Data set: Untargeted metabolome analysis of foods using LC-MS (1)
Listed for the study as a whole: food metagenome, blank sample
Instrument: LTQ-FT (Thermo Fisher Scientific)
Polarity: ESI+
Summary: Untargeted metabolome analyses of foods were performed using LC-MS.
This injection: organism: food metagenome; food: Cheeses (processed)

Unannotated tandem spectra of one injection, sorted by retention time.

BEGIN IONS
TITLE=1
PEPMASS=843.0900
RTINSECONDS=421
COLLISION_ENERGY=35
385.544 100
715.710 59
END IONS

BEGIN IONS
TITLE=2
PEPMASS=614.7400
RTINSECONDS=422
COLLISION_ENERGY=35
397.000 100
554.396 71
574.214 38
492.892 23
470.809 22
597.338 20
586.534 16
272.893 16
557.474 12
555.197 9
END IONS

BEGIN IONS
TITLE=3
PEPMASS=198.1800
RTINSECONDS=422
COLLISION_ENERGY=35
96.956 100
83.013 98
156.978 75
180.044 67
110.935 60
156.142 51
94.950 50
121.051 45
88.110 31
81.001 28
162.980 23
139.087 22
93.035 15
128.105 15
85.021 14
151.991 14
169.973 8
162.124 7
71.910 7
123.836 7
180.936 6
END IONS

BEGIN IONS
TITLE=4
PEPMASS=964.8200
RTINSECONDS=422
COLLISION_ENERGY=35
897.293 100
865.840 37
354.097 24
END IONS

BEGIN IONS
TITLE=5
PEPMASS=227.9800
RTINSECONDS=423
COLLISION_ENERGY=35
186.941 100
210.071 7
209.259 6
193.164 5
200.117 5
167.938 3
END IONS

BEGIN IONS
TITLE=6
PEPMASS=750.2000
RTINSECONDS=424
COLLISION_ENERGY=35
726.561 100
703.868 68
714.307 21
331.287 18
686.111 18
END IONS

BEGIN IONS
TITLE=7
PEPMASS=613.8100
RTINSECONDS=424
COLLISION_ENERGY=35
578.676 100
567.040 58
572.910 47
560.337 43
494.927 41
604.784 38
593.981 34
513.225 31
597.126 20
END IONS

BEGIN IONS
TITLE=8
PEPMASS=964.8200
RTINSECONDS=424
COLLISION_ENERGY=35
518.406 100
944.464 46
946.930 33
END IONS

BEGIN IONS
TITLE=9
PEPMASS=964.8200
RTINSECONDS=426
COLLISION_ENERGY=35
906.616 100
938.169 84
365.042 57
938.786 39
551.951 37
364.206 19
END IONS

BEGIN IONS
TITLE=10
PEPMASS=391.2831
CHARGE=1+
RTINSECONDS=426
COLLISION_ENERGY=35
149.112 100
280.153 71
166.999 33
261.187 29
167.954 19
149.973 17
346.017 13
219.131 13
302.843 11
347.807 10
262.047 9
356.244 8
365.114 7
347.016 5
END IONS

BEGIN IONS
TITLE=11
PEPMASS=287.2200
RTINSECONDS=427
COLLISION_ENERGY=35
199.226 100
246.071 61
269.186 50
225.066 28
210.887 27
241.025 18
112.071 17
158.903 17
251.128 9
182.808 8
175.076 7
END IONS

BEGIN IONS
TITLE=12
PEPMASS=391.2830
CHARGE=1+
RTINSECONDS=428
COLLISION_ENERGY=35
279.894 100
278.907 81
148.958 67
150.025 49
261.277 28
167.923 24
262.053 20
351.188 15
371.774 11
302.807 6
374.091 5
361.132 4
259.840 3
271.258 3
END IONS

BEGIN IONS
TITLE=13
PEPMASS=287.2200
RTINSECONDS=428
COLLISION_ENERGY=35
269.222 100
246.021 74
224.885 58
191.187 26
199.006 26
245.229 23
259.181 22
229.265 22
248.886 18
243.007 15
270.104 11
209.092 11
167.124 9
257.237 9
223.121 8
241.265 5
162.844 4
END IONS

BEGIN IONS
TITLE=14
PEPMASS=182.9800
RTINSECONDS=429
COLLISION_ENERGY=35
141.817 100
159.834 3
END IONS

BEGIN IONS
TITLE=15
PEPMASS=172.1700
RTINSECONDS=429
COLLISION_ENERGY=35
154.076 100
125.997 78
85.869 33
148.875 20
131.845 8
END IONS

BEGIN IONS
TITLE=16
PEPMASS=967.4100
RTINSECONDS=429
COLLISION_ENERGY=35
946.006 100
897.777 82
939.371 26
783.116 16
END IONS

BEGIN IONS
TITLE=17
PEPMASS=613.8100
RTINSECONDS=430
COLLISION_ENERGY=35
486.890 100
604.503 70
375.205 60
605.436 40
551.037 37
524.174 32
567.006 24
END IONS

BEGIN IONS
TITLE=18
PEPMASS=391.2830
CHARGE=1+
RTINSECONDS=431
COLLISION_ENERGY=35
279.926 100
149.949 47
148.976 36
261.082 32
278.793 18
369.444 16
350.940 16
167.089 13
262.123 11
147.964 10
302.967 8
345.868 7
375.132 5
374.060 5
168.152 2
END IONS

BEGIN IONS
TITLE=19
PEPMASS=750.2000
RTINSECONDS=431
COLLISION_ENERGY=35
673.351 100
679.617 49
709.621 34
734.462 29
END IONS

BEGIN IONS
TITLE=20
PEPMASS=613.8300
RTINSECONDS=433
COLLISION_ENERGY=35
577.692 100
576.981 99
357.029 52
432.205 51
576.033 20
510.918 18
END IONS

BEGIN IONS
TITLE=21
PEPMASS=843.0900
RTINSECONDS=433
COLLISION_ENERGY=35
432.982 100
806.939 96
780.518 92
770.653 78
788.690 72
555.227 58
716.971 25
END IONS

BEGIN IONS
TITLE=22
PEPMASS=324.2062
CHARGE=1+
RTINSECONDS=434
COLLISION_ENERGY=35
269.197 100
268.146 23
END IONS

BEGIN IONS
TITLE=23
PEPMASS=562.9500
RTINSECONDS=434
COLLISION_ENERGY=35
372.220 100
473.203 66
517.006 64
534.077 63
299.222 48
531.600 45
482.714 30
424.898 30
491.065 23
501.542 18
END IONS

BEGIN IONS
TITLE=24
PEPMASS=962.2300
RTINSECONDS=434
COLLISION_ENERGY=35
916.735 100
898.656 71
918.301 71
785.720 40
END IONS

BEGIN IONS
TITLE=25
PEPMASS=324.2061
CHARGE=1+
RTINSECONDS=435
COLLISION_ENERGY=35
268.157 100
212.090 2
END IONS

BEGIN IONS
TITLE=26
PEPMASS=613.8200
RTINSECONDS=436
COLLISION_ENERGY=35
597.100 100
547.994 99
581.154 68
567.744 62
587.180 55
174.902 33
551.766 33
396.045 16
END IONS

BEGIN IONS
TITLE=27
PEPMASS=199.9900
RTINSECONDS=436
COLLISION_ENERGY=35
158.949 100
182.155 8
183.055 3
154.093 2
END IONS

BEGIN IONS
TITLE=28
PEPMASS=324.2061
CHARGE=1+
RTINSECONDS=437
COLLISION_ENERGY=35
269.151 100
268.174 23
END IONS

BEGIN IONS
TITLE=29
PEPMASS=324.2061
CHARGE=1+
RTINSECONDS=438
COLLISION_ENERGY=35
268.132 100
212.088 4
END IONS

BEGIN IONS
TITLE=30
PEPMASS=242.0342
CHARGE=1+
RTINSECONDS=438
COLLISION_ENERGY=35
200.892 100
224.253 4
185.093 2
END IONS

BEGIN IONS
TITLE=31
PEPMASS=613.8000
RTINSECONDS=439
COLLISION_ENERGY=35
254.089 100
568.875 79
404.394 63
553.349 62
492.594 45
502.467 44
328.248 37
588.475 35
524.747 35
470.998 24
END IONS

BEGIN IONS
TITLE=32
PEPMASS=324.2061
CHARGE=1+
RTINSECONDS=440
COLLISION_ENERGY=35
268.234 100
END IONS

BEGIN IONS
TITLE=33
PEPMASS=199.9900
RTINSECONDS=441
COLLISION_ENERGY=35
158.868 100
182.060 11
164.049 3
86.065 2
END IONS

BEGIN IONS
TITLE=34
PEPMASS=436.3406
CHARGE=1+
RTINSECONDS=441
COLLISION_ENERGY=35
391.113 100
260.764 7
392.115 5
363.210 4
361.358 3
348.190 2
427.374 2
259.899 2
END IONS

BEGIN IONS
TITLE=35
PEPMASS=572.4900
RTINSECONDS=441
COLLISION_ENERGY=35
383.264 100
537.781 99
196.892 82
467.694 67
END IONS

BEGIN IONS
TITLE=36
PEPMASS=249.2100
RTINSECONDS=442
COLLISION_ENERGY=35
173.013 100
114.870 35
230.994 11
158.899 8
174.940 7
116.979 7
100.912 7
220.919 5
193.153 5
204.824 4
203.061 4
194.872 2
END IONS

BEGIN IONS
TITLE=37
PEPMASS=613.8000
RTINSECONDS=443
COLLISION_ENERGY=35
600.365 100
555.056 64
551.000 28
501.910 28
488.737 26
603.605 24
595.842 24
538.295 22
568.643 21
489.345 20
479.001 18
499.744 17
595.055 12
303.234 6
END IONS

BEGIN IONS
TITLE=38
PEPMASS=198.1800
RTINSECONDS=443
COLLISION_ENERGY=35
156.845 100
82.980 89
97.121 84
180.053 67
107.018 58
110.881 54
120.972 48
163.074 39
80.943 31
86.055 30
180.996 29
93.119 26
78.881 23
170.185 20
94.974 20
125.077 16
127.890 15
122.904 13
85.012 12
126.055 11
161.023 10
178.174 9
END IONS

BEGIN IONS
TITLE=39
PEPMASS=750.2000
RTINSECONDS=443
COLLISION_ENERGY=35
676.731 100
305.237 61
END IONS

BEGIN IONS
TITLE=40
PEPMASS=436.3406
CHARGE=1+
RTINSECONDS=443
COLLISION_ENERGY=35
391.048 100
418.069 5
303.072 2
END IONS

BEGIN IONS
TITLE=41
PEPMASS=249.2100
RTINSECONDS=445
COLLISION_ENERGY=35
173.038 100
114.874 34
231.069 14
117.039 11
174.901 11
158.941 9
100.922 7
193.182 3
203.073 3
114.152 2
135.021 2
END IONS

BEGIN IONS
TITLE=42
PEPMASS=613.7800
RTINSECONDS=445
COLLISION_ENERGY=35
567.938 100
550.098 83
590.348 77
438.060 61
593.768 56
577.364 43
313.283 38
END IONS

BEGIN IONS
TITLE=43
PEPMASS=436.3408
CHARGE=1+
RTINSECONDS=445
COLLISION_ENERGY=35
391.052 100
418.981 5
167.145 2
347.911 2
400.939 2
405.988 2
279.090 2
END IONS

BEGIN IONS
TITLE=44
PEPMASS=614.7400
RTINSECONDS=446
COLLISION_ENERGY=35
574.175 100
479.526 83
264.830 48
442.475 48
485.545 43
487.113 17
405.053 10
END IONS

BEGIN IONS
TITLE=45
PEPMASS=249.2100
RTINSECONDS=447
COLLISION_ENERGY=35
173.033 100
231.108 15
175.093 14
158.820 6
133.021 4
208.876 3
203.098 2
241.230 2
END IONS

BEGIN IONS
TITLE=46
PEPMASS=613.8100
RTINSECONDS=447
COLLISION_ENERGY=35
374.987 100
606.152 18
568.581 15
END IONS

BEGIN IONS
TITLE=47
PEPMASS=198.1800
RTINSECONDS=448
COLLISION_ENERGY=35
156.853 100
82.878 72
96.952 68
121.034 58
180.106 46
93.022 37
128.139 32
95.029 27
138.054 21
163.066 20
100.061 20
170.157 19
85.985 19
180.936 16
72.069 16
142.157 14
110.987 14
152.102 14
139.136 12
67.082 12
70.946 11
110.094 7
END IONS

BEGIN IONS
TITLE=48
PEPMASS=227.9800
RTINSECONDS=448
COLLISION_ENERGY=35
186.848 100
200.210 5
182.127 3
192.243 2
191.014 2
END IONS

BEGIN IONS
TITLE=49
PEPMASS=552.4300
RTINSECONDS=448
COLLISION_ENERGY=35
465.765 100
523.043 80
510.889 78
506.156 68
529.387 42
239.300 38
505.328 16
END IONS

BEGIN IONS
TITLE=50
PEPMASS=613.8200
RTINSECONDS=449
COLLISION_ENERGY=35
576.942 100
581.292 25
542.154 24
576.151 21
297.014 19
246.195 18
480.384 18
567.976 14
357.182 11
END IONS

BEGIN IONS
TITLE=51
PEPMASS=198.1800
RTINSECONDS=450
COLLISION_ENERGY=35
97.047 100
95.108 60
120.943 58
128.103 57
180.080 54
106.909 53
82.963 46
142.036 44
81.054 36
114.072 31
110.990 30
109.028 27
125.066 26
78.970 24
123.035 24
70.907 24
92.958 19
163.140 19
134.967 16
99.879 14
138.150 11
85.929 10
END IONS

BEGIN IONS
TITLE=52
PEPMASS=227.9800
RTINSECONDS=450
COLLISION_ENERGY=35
186.877 100
210.031 5
209.032 5
210.823 4
204.965 2
191.123 2
155.172 2
END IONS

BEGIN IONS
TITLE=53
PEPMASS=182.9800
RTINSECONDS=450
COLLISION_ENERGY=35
141.830 100
165.023 2
END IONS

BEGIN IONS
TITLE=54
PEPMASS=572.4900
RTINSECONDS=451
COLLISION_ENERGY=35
467.429 100
439.416 67
554.213 39
525.789 36
299.332 31
543.992 23
327.370 16
221.142 15
383.394 14
512.570 12
529.005 9
530.891 9
491.865 9
252.932 8
511.731 5
END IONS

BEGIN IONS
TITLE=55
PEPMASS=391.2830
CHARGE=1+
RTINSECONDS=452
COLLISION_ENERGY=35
149.015 100
261.941 89
168.018 83
166.999 80
371.284 55
249.283 47
261.298 41
347.988 25
144.992 22
149.972 15
169.063 11
116.090 9
END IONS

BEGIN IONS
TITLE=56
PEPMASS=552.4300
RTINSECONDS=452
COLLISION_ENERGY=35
238.872 100
534.852 72
463.871 51
468.297 40
493.075 37
511.519 37
382.280 33
510.879 33
535.686 24
393.993 21
515.492 20
413.208 18
533.754 15
211.237 9
END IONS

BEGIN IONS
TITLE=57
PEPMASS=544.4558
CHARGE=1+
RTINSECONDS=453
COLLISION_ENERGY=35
439.512 100
411.318 59
271.203 30
355.344 27
503.073 26
299.291 21
535.942 19
513.852 14
215.194 12
498.548 11
327.299 10
482.051 10
337.125 8
508.996 7
485.715 7
497.545 5
243.219 3
END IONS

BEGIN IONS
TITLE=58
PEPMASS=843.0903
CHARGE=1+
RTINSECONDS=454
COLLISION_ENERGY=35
807.180 100
833.096 31
END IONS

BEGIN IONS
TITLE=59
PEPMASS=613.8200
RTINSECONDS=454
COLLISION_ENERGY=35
595.604 100
570.220 34
574.935 32
357.090 23
596.245 18
244.292 15
END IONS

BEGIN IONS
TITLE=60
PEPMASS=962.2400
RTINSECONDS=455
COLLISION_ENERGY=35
562.018 100
900.748 75
340.077 39
END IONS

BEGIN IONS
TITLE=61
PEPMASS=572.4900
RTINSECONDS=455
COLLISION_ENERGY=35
299.204 100
439.487 50
383.221 50
549.476 43
527.507 24
327.315 14
453.325 11
555.336 9
526.850 8
355.377 6
END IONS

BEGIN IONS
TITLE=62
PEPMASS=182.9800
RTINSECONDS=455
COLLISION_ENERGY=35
141.817 100
END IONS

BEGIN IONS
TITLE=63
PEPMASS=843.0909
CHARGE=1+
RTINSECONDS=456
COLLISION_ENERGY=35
806.624 100
629.629 35
615.866 20
END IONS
